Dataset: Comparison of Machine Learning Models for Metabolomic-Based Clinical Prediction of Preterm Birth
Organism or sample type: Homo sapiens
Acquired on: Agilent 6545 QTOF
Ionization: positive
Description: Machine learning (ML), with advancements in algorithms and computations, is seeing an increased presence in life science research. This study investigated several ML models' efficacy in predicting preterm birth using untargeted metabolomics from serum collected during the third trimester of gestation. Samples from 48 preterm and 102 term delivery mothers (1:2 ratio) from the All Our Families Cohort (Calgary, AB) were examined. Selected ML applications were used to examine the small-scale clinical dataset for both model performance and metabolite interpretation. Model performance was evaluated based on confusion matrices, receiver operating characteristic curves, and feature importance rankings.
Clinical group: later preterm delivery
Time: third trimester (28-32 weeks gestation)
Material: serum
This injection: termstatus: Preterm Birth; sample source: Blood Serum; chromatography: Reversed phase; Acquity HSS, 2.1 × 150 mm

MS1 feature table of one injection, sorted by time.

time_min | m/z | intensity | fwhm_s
6.29 | 309.166 | 2.9e2 | 6
6.29 | 355.173 | 2.9e2 | 2
6.31 | 264.157 | 1.2e3 | 4
6.31 | 105.033 | 1.3e3 | 4
6.31 | 267.120 | 9.8e2 | 4
6.31 | 130.533 | 4.1e2 | 2
6.32 | 255.120 | 1.6e3 | 3
6.32 | 249.109 | 4.8e2 | 8
6.32 | 291.120 | 3.8e2 | 4
6.32 | 311.182 | 3.3e2 | 15
6.32 | 181.086 | 3.2e2 | 3
6.32 | 639.391 | 6.9e2 | 8
6.33 | 223.094 | 4.4e2 | 4
6.33 | 281.135 | 3.6e2 | 12
6.34 | 285.167 | 4.4e2 | 3
6.34 | 145.034 | 3.9e2 | 4
6.34 | 261.110 | 5.2e2 | 8
6.35 | 323.145 | 5.6e2 | 15
6.35 | 353.202 | 4.3e2 | 8
6.36 | 235.130 | 8.5e2 | 7
6.37 | 295.152 | 3.2e2 | 5
6.38 | 311.146 | 3.6e2 | 6
6.38 | 683.417 | 3.4e2 | 7
6.38 | 209.115 | 1.0e3 | 5
6.38 | 369.187 | 4.1e2 | 8
6.39 | 252.157 | 7.9e2 | 4
6.39 | 190.086 | 7.4e2 | 3
6.39 | 299.146 | 7.0e2 | 4
6.39 | 235.094 | 4.6e2 | 3
6.39 | 130.065 | 5.1e2 | 2
6.39 | 279.156 | 4.9e2 | 18
6.41 | 375.216 | 4.4e2 | 8
6.41 | 197.115 | 3.8e2 | 3
6.42 | 255.193 | 7.1e2 | 3
6.43 | 252.124 | 2.9e2 | 1
6.43 | 134.096 | 4.9e2 | 3
6.43 | 122.097 | 4.2e2 | 16
6.43 | 144.138 | 3.6e2 | 2
6.43 | 285.130 | 3.6e2 | 4
6.44 | 337.161 | 1.5e3 | 4
6.44 | 221.115 | 4.1e2 | 13
6.44 | 249.109 | 2.8e2 | 3
6.45 | 329.156 | 6.4e2 | 8
6.46 | 293.136 | 8.9e2 | 5
6.46 | 105.033 | 7.4e2 | 3
6.46 | 123.044 | 5.4e2 | 3
6.46 | 265.104 | 3.5e2 | 5
6.46 | 293.195 | 4.9e2 | 6
6.46 | 245.132 | 3.1e2 | 2
6.47 | 195.099 | 1.1e3 | 3
6.47 | 243.157 | 9.5e2 | 4
6.47 | 86.518 | 3.2e2 | 5
6.47 | 291.156 | 2.8e2 | 4
6.47 | 419.242 | 3.8e2 | 7
6.47 | 341.193 | 2.7e2 | 1
6.48 | 279.120 | 5.3e2 | 6
6.48 | 297.166 | 2.7e2 | 3
6.48 | 433.275 | 7.0e2 | 10
6.49 | 246.242 | 1.6e3 | 4
6.49 | 268.224 | 4.4e2 | 3
6.49 | 241.177 | 4.1e2 | 3
6.50 | 241.104 | 4.0e2 | 2
6.51 | 224.126 | 3.1e2 | 3
6.52 | 304.028 | 5.3e2 | 4
6.52 | 285.130 | 3.7e2 | 2
6.52 | 302.032 | 7.4e2 | 4
6.52 | 441.255 | 3.0e2 | 4
6.53 | 477.302 | 8.2e2 | 10
6.53 | 238.177 | 8.0e2 | 4
6.53 | 339.177 | 6.5e2 | 8
6.53 | 114.966 | 3.1e2 | 3
6.53 | 88.932 | 3.1e2 | 11
6.54 | 219.175 | 3.7e2 | 4
6.55 | 432.256 | 8.4e2 | 5
6.55 | 145.035 | 3.6e2 | 27
6.56 | 192.107 | 4.3e2 | 13
6.56 | 107.086 | 4.0e2 | 13
6.56 | 100.112 | 3.2e2 | 4
6.57 | 219.099 | 3.3e2 | 3
6.57 | 307.150 | 2.8e2 | 2
6.57 | 277.141 | 5.1e2 | 25
6.57 | 294.167 | 4.2e2 | 3
6.58 | 148.112 | 1.2e3 | 4
6.58 | 121.088 | 4.8e2 | 4
6.58 | 267.120 | 4.7e2 | 7
6.58 | 291.120 | 4.1e2 | 4
6.58 | 297.130 | 4.0e2 | 6
6.59 | 521.328 | 9.6e2 | 10
6.59 | 227.104 | 4.0e2 | 2
6.60 | 263.125 | 1.0e3 | 7
6.60 | 387.234 | 8.1e2 | 6
6.60 | 224.128 | 1.7e3 | 4
6.60 | 193.120 | 1.1e3 | 7
6.60 | 144.138 | 9.8e2 | 3
6.61 | 295.151 | 1.4e3 | 4
6.61 | 236.162 | 3.9e2 | 3
6.61 | 104.008 | 3.7e2 | 30
6.62 | 285.165 | 5.9e2 | 4
6.62 | 305.133 | 5.6e2 | 3
6.63 | 170.575 | 4.6e2 | 2
6.63 | 114.966 | 3.0e2 | 4
6.63 | 263.161 | 1.5e3 | 4
6.63 | 565.354 | 1.1e3 | 9
6.63 | 243.158 | 6.6e2 | 5
6.63 | 261.169 | 5.8e2 | 3
6.63 | 86.518 | 3.4e2 | 9
6.64 | 88.509 | 8.3e2 | 90
6.64 | 331.208 | 4.4e2 | 8
6.64 | 100.112 | 3.1e2 | 5
6.64 | 293.172 | 3.1e2 | 5
6.65 | 285.131 | 3.9e2 | 2
6.65 | 256.190 | 3.3e2 | 2
6.66 | 325.161 | 2.8e2 | 2
6.67 | 142.563 | 9.4e2 | 3
6.67 | 609.380 | 9.1e2 | 9
6.67 | 109.101 | 8.2e2 | 4
6.68 | 401.167 | 8.3e2 | 3
6.68 | 289.096 | 5.0e2 | 4
6.68 | 279.156 | 2.8e2 | 4
6.68 | 227.125 | 1.0e3 | 3
6.69 | 311.146 | 7.6e2 | 11
6.69 | 653.407 | 6.7e2 | 9
6.70 | 375.234 | 5.9e2 | 6
6.70 | 170.154 | 3.8e2 | 2
6.71 | 369.186 | 3.0e2 | 4
6.71 | 328.180 | 3.1e2 | 9
6.72 | 697.432 | 4.7e2 | 8
6.72 | 119.086 | 3.0e2 | 3
6.73 | 134.118 | 2.8e2 | 4
6.73 | 271.115 | 1.0e3 | 5
6.73 | 309.166 | 3.8e2 | 18
6.73 | 265.177 | 3.6e2 | 3
6.74 | 325.161 | 3.4e2 | 2
6.75 | 331.208 | 3.0e2 | 3
6.75 | 360.211 | 5.3e2 | 11
6.75 | 208.133 | 3.3e2 | 2
6.76 | 943.988 | 4.1e2 | 31
6.76 | 285.166 | 3.3e2 | 4
6.76 | 297.130 | 7.5e2 | 4
6.76 | 382.224 | 7.0e2 | 10
6.76 | 251.125 | 4.8e2 | 17
6.76 | 269.172 | 4.0e2 | 2
6.77 | 253.140 | 6.9e2 | 5
6.77 | 177.089 | 5.0e2 | 3
6.78 | 261.109 | 4.5e2 | 4
6.78 | 86.518 | 3.7e2 | 7
6.78 | 257.172 | 3.3e2 | 3
6.79 | 334.237 | 8.7e2 | 3
6.80 | 237.110 | 9.0e2 | 5
6.80 | 226.973 | 6.1e2 | 3
6.80 | 183.101 | 3.3e2 | 9
6.80 | 193.120 | 8.1e2 | 4
6.80 | 404.237 | 6.7e2 | 9
6.80 | 267.119 | 4.5e2 | 2
6.80 | 219.174 | 4.2e2 | 2
6.80 | 263.125 | 3.5e2 | 10
6.81 | 100.112 | 3.4e2 | 2
6.81 | 173.165 | 3.3e2 | 2
6.81 | 419.261 | 3.2e2 | 3
6.83 | 291.156 | 3.6e2 | 8
6.83 | 369.187 | 2.9e2 | 5
6.83 | 210.146 | 1.3e3 | 4
6.83 | 188.165 | 5.4e2 | 4
6.83 | 211.596 | 3.5e2 | 3
6.84 | 406.219 | 4.6e2 | 9
6.84 | 339.177 | 3.9e2 | 3
6.84 | 292.190 | 4.9e2 | 4
6.84 | 448.264 | 4.6e2 | 9
6.85 | 426.250 | 7.0e2 | 8
6.85 | 325.161 | 2.7e2 | 2
6.86 | 88.932 | 3.3e2 | 21
6.86 | 219.175 | 4.3e2 | 3
6.87 | 277.141 | 5.0e2 | 12
6.87 | 100.112 | 3.0e2 | 3
6.88 | 205.120 | 1.6e3 | 4
6.89 | 315.177 | 1.2e3 | 4
6.89 | 89.940 | 3.1e2 | 13
6.89 | 257.172 | 3.1e2 | 4
6.90 | 313.197 | 3.9e2 | 9
6.90 | 259.054 | 4.7e2 | 3
6.90 | 264.158 | 3.9e2 | 3
6.91 | 301.198 | 8.2e2 | 6
6.91 | 271.151 | 8.1e2 | 5
6.91 | 267.120 | 3.0e2 | 5
6.92 | 230.175 | 9.0e2 | 5
6.92 | 449.211 | 6.3e2 | 3
6.92 | 287.080 | 4.6e2 | 3
6.92 | 282.101 | 4.3e2 | 4
6.92 | 104.008 | 3.5e2 | 18
6.92 | 203.128 | 1.1e3 | 4
6.92 | 132.549 | 8.0e2 | 4
6.92 | 157.122 | 5.9e2 | 4
6.92 | 142.056 | 5.9e2 | 3
6.92 | 298.073 | 5.3e2 | 3
6.92 | 302.044 | 4.1e2 | 2
6.92 | 355.172 | 3.9e2 | 4
6.92 | 153.091 | 3.5e2 | 3
6.92 | 279.156 | 3.1e2 | 8
6.93 | 125.096 | 7.9e2 | 4
6.93 | 222.101 | 5.8e2 | 2
